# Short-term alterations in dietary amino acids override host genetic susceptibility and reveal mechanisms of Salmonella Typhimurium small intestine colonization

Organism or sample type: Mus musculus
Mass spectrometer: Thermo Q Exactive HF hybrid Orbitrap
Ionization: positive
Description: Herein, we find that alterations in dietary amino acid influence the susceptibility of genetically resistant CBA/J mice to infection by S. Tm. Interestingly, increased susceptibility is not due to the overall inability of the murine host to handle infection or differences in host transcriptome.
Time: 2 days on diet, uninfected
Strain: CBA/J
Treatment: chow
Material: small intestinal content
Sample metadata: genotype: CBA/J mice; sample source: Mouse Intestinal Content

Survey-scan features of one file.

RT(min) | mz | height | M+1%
10.05 | 305.182 | 8.0e5 | 17
10.06 | 275.171 | 2.9e6 | -
10.06 | 289.162 | 2.9e6 | 10
10.06 | 529.273 | 1.4e6 | 18
10.06 | 390.198 | 6.5e5 | 21
10.07 | 617.327 | 5.7e5 | 29
10.07 | 303.177 | 5.2e5 | -
10.08 | 419.245 | 5.9e5 | 42
10.08 | 332.193 | 8.0e5 | 13
10.08 | 400.146 | 4.7e5 | -
10.09 | 710.857 | 7.3e5 | 77
10.09 | 518.780 | 6.0e5 | 56
10.10 | 621.322 | 7.8e5 | 65
10.10 | 361.208 | 7.1e5 | -
10.10 | 729.374 | 5.9e5 | 125
10.11 | 730.043 | 4.4e5 | -
10.11 | 360.199 | 1.5e6 | 13
10.11 | 363.114 | 8.0e5 | -
10.12 | 359.229 | 8.3e5 | -
10.12 | 387.162 | 6.4e5 | 14
10.12 | 318.177 | 4.5e5 | -
10.12 | 377.203 | 4.2e5 | -
10.13 | 341.157 | 5.8e5 | -
10.13 | 251.160 | 3.0e6 | -
10.13 | 415.230 | 1.4e6 | 18
10.13 | 344.145 | 9.8e5 | 16
10.14 | 676.326 | 6.6e5 | 30
10.15 | 689.211 | 2.0e6 | 28
10.15 | 685.259 | 1.8e6 | 26
10.15 | 543.270 | 1.6e6 | 42
10.15 | 528.205 | 6.2e5 | 21
10.15 | 357.182 | 8.9e5 | 29
10.15 | 616.305 | 4.3e5 | 26
10.16 | 251.160 | 3.2e6 | 11
10.16 | 372.151 | 1.1e6 | 16
10.16 | 300.130 | 7.7e5 | 15
10.16 | 838.405 | 7.2e5 | -
10.17 | 291.155 | 2.3e6 | -
10.17 | 273.144 | 9.0e5 | -
10.17 | 347.167 | 1.2e6 | 13
10.18 | 838.906 | 6.6e5 | -
10.19 | 474.256 | 7.6e5 | 54
10.20 | 359.156 | 6.2e5 | 17
10.20 | 251.160 | 3.3e6 | -
10.21 | 501.266 | 5.4e5 | 27
10.21 | 375.198 | 4.8e5 | -
10.21 | 261.156 | 3.5e6 | 11
10.22 | 74.096 | 2.9e6 | -
10.22 | 224.176 | 9.6e5 | -
10.22 | 314.134 | 7.8e5 | 17
10.22 | 118.086 | 7.4e5 | -
10.22 | 362.130 | 1.0e6 | 15
10.24 | 332.193 | 9.5e5 | -
10.25 | 346.183 | 5.9e5 | -
10.27 | 320.164 | 4.5e5 | -
10.28 | 328.125 | 1.8e6 | 14
10.28 | 411.246 | 1.0e6 | 18
10.28 | 319.161 | 3.5e6 | -
10.28 | 448.204 | 5.6e5 | 20
10.28 | 206.127 | 5.4e5 | 21
10.29 | 447.220 | 7.4e5 | 21
10.29 | 279.677 | 5.8e5 | 22
10.30 | 391.193 | 1.6e6 | 15
10.30 | 390.209 | 9.6e5 | 14
10.30 | 376.182 | 4.5e5 | 17
10.30 | 710.856 | 4.4e5 | 80
10.30 | 151.035 | 1.9e6 | -
10.30 | 572.242 | 1.5e6 | 23
10.30 | 363.187 | 1.0e6 | 15
10.30 | 291.166 | 4.2e5 | 11
10.31 | 110.009 | 2.4e6 | -
10.31 | 970.484 | 5.2e5 | 109
10.31 | 251.160 | 2.4e6 | -
10.31 | 598.209 | 4.4e5 | 26
10.32 | 153.033 | 3.2e6 | -
10.32 | 155.030 | 2.4e6 | -
10.32 | 169.046 | 1.9e6 | -
10.32 | 114.004 | 1.0e6 | -
10.33 | 73.532 | 8.9e5 | -
10.33 | 153.039 | 4.7e5 | -
10.33 | 94.045 | 1.4e6 | -
10.34 | 82.014 | 1.6e6 | -
10.35 | 73.532 | 1.4e6 | -
10.35 | 123.040 | 3.5e6 | 7
10.35 | 94.045 | 2.1e6 | -
10.35 | 116.001 | 7.5e5 | -
10.36 | 129.020 | 1.5e6 | -
10.36 | 83.038 | 6.8e5 | -
10.36 | 200.973 | 6.0e5 | -
10.36 | 82.014 | 2.3e6 | -
10.36 | 243.000 | 1.4e6 | 8
10.36 | 380.993 | 6.0e5 | 33
10.37 | 73.532 | 2.2e6 | -
10.37 | 338.970 | 1.9e6 | 12
10.37 | 355.980 | 1.5e6 | -
10.37 | 157.028 | 1.3e6 | -
10.37 | 192.062 | 1.1e6 | 10
10.37 | 109.025 | 8.7e5 | 6
10.37 | 170.047 | 7.7e5 | -
10.37 | 357.977 | 6.4e5 | -
10.37 | 124.041 | 6.4e5 | -
10.37 | 269.010 | 6.3e5 | -
10.37 | 268.013 | 5.5e5 | 28
10.37 | 150.051 | 5.3e5 | -
10.37 | 310.975 | 4.7e5 | 12
10.37 | 411.924 | 4.7e5 | -
10.37 | 451.949 | 4.3e5 | -
10.37 | 423.954 | 1.8e6 | -
10.37 | 182.962 | 1.4e6 | 5
10.37 | 296.943 | 9.5e5 | -
10.37 | 424.955 | 9.0e5 | -
10.37 | 156.031 | 8.5e5 | 11
10.37 | 83.536 | 7.3e5 | -
10.37 | 311.972 | 5.8e5 | 23
10.37 | 382.928 | 5.5e5 | -
10.37 | 412.920 | 5.0e5 | -
10.37 | 269.948 | 4.6e5 | -
10.38 | 225.986 | 3.1e6 | 5
10.38 | 339.967 | 2.0e6 | 23
10.38 | 243.997 | 1.7e6 | 14
10.38 | 132.014 | 8.0e5 | 13
10.38 | 496.908 | 7.2e5 | -
10.38 | 379.996 | 5.8e5 | 14
10.38 | 130.017 | 1.6e6 | -
10.38 | 378.996 | 1.4e6 | -
10.38 | 309.974 | 1.1e6 | -
10.38 | 410.923 | 9.4e5 | -
10.38 | 425.951 | 9.3e5 | 42
10.38 | 125.038 | 6.7e5 | -
10.38 | 83.038 | 6.5e5 | -
10.38 | 270.945 | 4.4e5 | -
10.39 | 283.026 | 1.2e6 | -
10.39 | 171.043 | 1.1e6 | -
10.39 | 268.948 | 1.0e6 | -
10.39 | 146.030 | 7.9e5 | 18
10.39 | 356.980 | 5.6e5 | -
10.39 | 314.953 | 4.4e5 | -
10.40 | 123.040 | 3.3e6 | -
10.40 | 298.187 | 4.4e5 | -
10.40 | 115.004 | 6.1e5 | 8
10.42 | 202.997 | 1.7e6 | -
10.42 | 689.198 | 1.1e6 | 38
10.42 | 399.162 | 5.4e5 | 19
10.42 | 83.038 | 4.6e5 | -
10.42 | 218.974 | 6.8e5 | 18
10.42 | 684.255 | 3.4e6 | 29
10.42 | 153.040 | 4.9e5 | -
10.42 | 735.203 | 4.6e5 | -
10.43 | 377.166 | 5.0e5 | -
10.43 | 204.995 | 4.5e5 | -
10.44 | 245.173 | 5.1e5 | 27
10.46 | 204.995 | 6.3e5 | -
10.46 | 244.024 | 7.6e5 | -
10.46 | 358.675 | 6.2e5 | 30
10.46 | 238.155 | 6.1e5 | -
10.48 | 204.995 | 8.8e5 | -
10.48 | 130.017 | 1.2e6 | -
10.48 | 203.998 | 8.2e5 | -
10.49 | 82.538 | 3.1e6 | 2
10.49 | 596.239 | 6.8e5 | -
10.49 | 384.952 | 5.5e5 | -
10.49 | 549.768 | 4.4e5 | -
10.50 | 161.971 | 6.8e5 | 14
10.50 | 280.679 | 5.2e5 | 29
10.50 | 94.045 | 1.9e6 | -
10.50 | 523.206 | 5.3e5 | -
10.50 | 83.038 | 4.7e5 | -
10.51 | 347.167 | 1.6e6 | 14
10.51 | 204.995 | 9.1e5 | -
10.51 | 221.008 | 9.0e5 | 14
10.51 | 573.151 | 5.2e5 | -
10.51 | 82.538 | 3.3e6 | -
10.51 | 316.977 | 2.5e6 | 22
10.51 | 73.532 | 1.5e6 | -
10.51 | 206.992 | 6.7e5 | -
10.51 | 109.025 | 5.8e5 | -
10.52 | 123.040 | 3.0e6 | -
10.52 | 82.014 | 1.5e6 | -
10.53 | 616.773 | 5.6e5 | 28
10.53 | 522.203 | 2.6e6 | -
10.53 | 319.161 | 1.2e6 | 16
10.54 | 94.045 | 1.6e6 | -
10.54 | 130.017 | 9.7e5 | -
10.55 | 331.135 | 5.8e5 | -
10.56 | 114.004 | 2.4e6 | -
10.56 | 890.761 | 5.2e5 | 142
10.56 | 94.045 | 9.3e5 | -
10.60 | 112.006 | 2.0e6 | -
10.62 | 660.337 | 4.7e5 | 105
10.62 | 612.820 | 4.5e5 | 68
10.63 | 990.001 | 1.7e6 | 112
10.63 | 111.009 | 5.2e5 | -
10.64 | 349.172 | 1.4e6 | -
10.64 | 569.814 | 5.4e5 | -
10.64 | 377.178 | 1.2e6 | -
10.64 | 218.186 | 1.1e6 | 11
10.65 | 444.761 | 5.7e5 | 41
10.66 | 846.308 | 1.5e6 | 33
10.66 | 293.136 | 1.4e6 | 13
10.66 | 685.352 | 8.1e5 | 76
10.66 | 291.155 | 6.7e5 | 11
10.66 | 589.305 | 4.7e5 | -
10.68 | 851.264 | 4.7e5 | 31
10.68 | 377.218 | 4.6e5 | -
10.69 | 353.218 | 2.2e6 | -
10.69 | 762.389 | 6.3e5 | -
10.70 | 376.182 | 9.3e5 | 14
10.70 | 762.890 | 5.3e5 | -
10.71 | 390.198 | 1.0e6 | -
10.74 | 434.213 | 1.1e6 | 21
10.76 | 325.160 | 1.1e6 | 14
10.77 | 405.173 | 5.7e5 | 21
10.78 | 337.172 | 1.0e6 | 14
10.78 | 76.027 | 2.5e6 | -
10.78 | 399.224 | 5.5e5 | -
10.78 | 74.096 | 2.8e6 | -
10.78 | 393.720 | 8.5e5 | -
10.78 | 163.060 | 8.3e5 | -
10.78 | 410.213 | 5.4e5 | 23
10.79 | 303.203 | 9.6e5 | 17
10.79 | 261.192 | 7.0e5 | 22
10.79 | 369.213 | 5.5e5 | -
10.79 | 377.167 | 5.9e5 | -
10.80 | 462.238 | 1.3e6 | 14
10.80 | 318.129 | 6.1e5 | 14
10.80 | 97.029 | 1.8e6 | -
10.81 | 163.060 | 1.8e6 | -
10.81 | 85.029 | 3.1e6 | -
10.81 | 286.140 | 6.7e5 | -
10.81 | 462.740 | 5.7e5 | -
10.81 | 385.146 | 4.7e5 | -
10.82 | 97.029 | 3.1e6 | -
10.82 | 689.211 | 3.0e6 | 28
10.82 | 74.096 | 2.5e6 | -
10.82 | 127.039 | 1.4e6 | -
10.82 | 326.116 | 7.1e5 | -
10.82 | 163.060 | 2.4e6 | 7
10.82 | 559.789 | 8.0e5 | 42
10.83 | 342.139 | 9.7e5 | 17
10.83 | 204.087 | 7.4e5 | -
10.83 | 76.138 | 2.7e6 | -
10.83 | 171.061 | 1.8e6 | -
10.83 | 504.192 | 1.1e6 | -
10.83 | 343.123 | 1.0e6 | -
10.83 | 171.064 | 9.0e5 | 10
10.83 | 76.249 | 6.4e5 | -
10.83 | 679.744 | 6.1e5 | -
10.83 | 688.811 | 5.4e5 | -
10.83 | 171.312 | 4.9e5 | -
10.84 | 97.029 | 3.1e6 | 7
10.84 | 76.138 | 2.3e6 | -
10.84 | 667.229 | 2.0e6 | 34
10.84 | 145.050 | 1.4e6 | 10
10.84 | 685.286 | 6.5e5 | -
10.84 | 649.218 | 6.4e5 | 34
10.84 | 109.028 | 4.9e5 | -
10.84 | 76.027 | 2.4e6 | -
10.84 | 685.293 | 5.8e5 | -
10.84 | 91.039 | 5.2e5 | -
10.85 | 523.206 | 1.4e6 | -
10.85 | 846.308 | 1.3e6 | 33
10.85 | 861.906 | 6.9e5 | 60
10.85 | 798.409 | 5.0e5 | 60
10.85 | 711.266 | 4.2e5 | -
10.86 | 684.282 | 2.0e6 | -
10.86 | 494.264 | 1.1e6 | 59
10.86 | 479.272 | 1.5e6 | 49
10.86 | 797.907 | 5.4e5 | 56
10.87 | 243.109 | 4.3e5 | -
10.88 | 499.224 | 4.4e5 | -
10.88 | 129.139 | 1.7e6 | -
10.88 | 438.208 | 1.1e6 | 21
10.88 | 275.208 | 9.5e5 | -
10.88 | 511.798 | 5.6e5 | -
10.89 | 284.172 | 2.1e6 | 16
10.89 | 85.029 | 1.6e6 | -
10.89 | 347.229 | 1.0e6 | -
10.89 | 427.229 | 7.8e5 | 22
10.90 | 74.096 | 2.6e6 | -
10.90 | 216.644 | 8.7e5 | 23
10.90 | 156.077 | 4.4e5 | -
10.90 | 424.192 | 8.3e5 | -
10.90 | 962.791 | 4.8e5 | 24
10.91 | 445.240 | 4.4e5 | -
10.91 | 366.187 | 2.8e6 | 16
10.91 | 432.281 | 7.7e5 | -
10.92 | 392.166 | 4.2e5 | 17
10.92 | 204.171 | 2.1e6 | -
10.92 | 402.162 | 5.6e5 | 20
10.92 | 453.219 | 9.6e5 | 18
10.92 | 112.112 | 8.6e5 | -
10.92 | 118.086 | 8.1e5 | -
10.93 | 437.224 | 9.7e5 | 18
10.93 | 312.178 | 6.9e5 | 17
10.94 | 440.250 | 5.2e5 | 24
10.94 | 129.139 | 2.2e6 | 7
10.95 | 74.096 | 2.8e6 | -
10.97 | 112.112 | 6.8e5 | -
10.98 | 394.183 | 7.6e5 | 17
11.01 | 481.214 | 1.2e6 | 20
11.01 | 396.198 | 8.6e5 | -
11.02 | 74.096 | 2.5e6 | -
11.02 | 408.163 | 4.9e5 | 17
11.04 | 567.780 | 2.9e6 | 54
11.04 | 471.219 | 8.9e5 | -
11.04 | 399.199 | 6.0e5 | -
11.06 | 568.783 | 5.7e5 | 6
11.06 | 413.213 | 4.8e5 | 17
11.06 | 811.759 | 5.1e5 | -
11.07 | 385.219 | 1.3e6 | 17
11.07 | 812.093 | 5.7e5 | 75
11.11 | 568.271 | 4.5e5 | -
11.12 | 74.096 | 2.6e6 | -
11.12 | 423.208 | 6.9e5 | 18
11.12 | 382.182 | 4.3e5 | 20
11.12 | 392.166 | 4.7e5 | 19
11.13 | 84.960 | 1.5e6 | -
11.13 | 275.208 | 5.4e5 | 15
11.14 | 125.986 | 3.4e6 | -
11.16 | 90.526 | 5.3e5 | -
11.16 | 129.139 | 1.1e6 | -
11.16 | 168.016 | 5.2e5 | -
11.18 | 522.203 | 1.1e6 | 18
11.18 | 74.096 | 2.7e6 | -
11.19 | 90.526 | 1.0e6 | -
11.19 | 185.023 | 1.7e6 | -
11.19 | 129.139 | 1.2e6 | -
11.19 | 97.991 | 6.4e5 | -
11.20 | 70.013 | 5.1e5 | -
11.21 | 385.902 | 1.9e6 | 7
11.21 | 129.981 | 1.7e6 | 3
11.21 | 90.526 | 1.5e6 | -
11.21 | 296.971 | 1.5e6 | 7
11.21 | 474.833 | 1.1e6 | -
11.21 | 81.521 | 1.1e6 | -
11.21 | 129.979 | 9.3e5 | 6
11.21 | 97.991 | 7.4e5 | -
11.21 | 171.006 | 4.4e5 | -
11.21 | 582.827 | 1.2e6 | 61
11.21 | 232.928 | 1.2e6 | 5
11.21 | 129.139 | 1.1e6 | -
11.21 | 171.008 | 9.1e5 | -
11.21 | 362.886 | 4.4e5 | -
11.22 | 273.954 | 1.3e6 | -
11.22 | 102.034 | 4.2e5 | -
11.22 | 344.875 | 2.0e6 | 6
11.22 | 515.144 | 7.9e5 | 18
11.23 | 206.619 | 5.7e5 | -
11.23 | 88.953 | 5.5e5 | -
11.23 | 1008.361 | 8.3e5 | 37
11.23 | 162.076 | 4.9e5 | -
11.24 | 90.526 | 1.1e6 | -
11.25 | 74.096 | 2.6e6 | -
11.25 | 185.023 | 1.6e6 | -
11.25 | 412.230 | 6.0e5 | -
11.28 | 243.655 | 7.3e5 | 6
11.29 | 162.076 | 4.7e5 | -
11.30 | 74.096 | 2.6e6 | -
11.30 | 90.526 | 6.6e5 | -
11.32 | 74.096 | 2.4e6 | -
11.33 | 146.165 | 3.5e6 | -
11.33 | 195.621 | 6.2e5 | 17
11.34 | 74.096 | 2.5e6 | -
11.34 | 390.235 | 1.1e6 | 18
11.35 | 471.218 | 1.8e6 | -
11.36 | 167.013 | 3.0e6 | -
11.36 | 74.096 | 2.4e6 | -
11.38 | 74.096 | 2.5e6 | -
11.39 | 556.278 | 6.8e5 | 52
11.44 | 74.096 | 2.4e6 | -
11.44 | 118.086 | 7.2e5 | -
11.44 | 846.308 | 5.4e5 | -
11.45 | 125.986 | 3.2e6 | -
11.46 | 125.986 | 3.1e6 | -
11.47 | 146.165 | 1.9e6 | -
11.48 | 74.096 | 2.4e6 | -
11.48 | 125.986 | 2.5e6 | -
11.49 | 167.013 | 1.1e6 | -
11.49 | 125.986 | 2.4e6 | -
11.49 | 447.256 | 1.6e6 | 19
11.52 | 125.986 | 2.1e6 | -
11.53 | 125.986 | 2.0e6 | -
11.56 | 125.986 | 1.7e6 | -
11.57 | 443.728 | 2.1e6 | 37
11.57 | 577.951 | 9.3e5 | 5
11.58 | 125.986 | 1.7e6 | -
11.58 | 578.285 | 4.5e5 | 7
11.59 | 577.617 | 9.3e5 | -
11.59 | 162.076 | 4.3e5 | -
11.62 | 426.203 | 7.9e5 | 37
11.63 | 167.013 | 6.1e5 | -
11.63 | 162.076 | 4.3e5 | -
11.64 | 74.096 | 2.2e6 | -
11.68 | 162.076 | 4.5e5 | -
11.70 | 146.165 | 1.6e6 | -
11.70 | 118.086 | 7.4e5 | -
11.72 | 324.682 | 1.6e6 | 28
11.72 | 74.096 | 2.5e6 | -
11.73 | 851.263 | 1.1e6 | -
11.73 | 94.033 | 4.3e5 | -
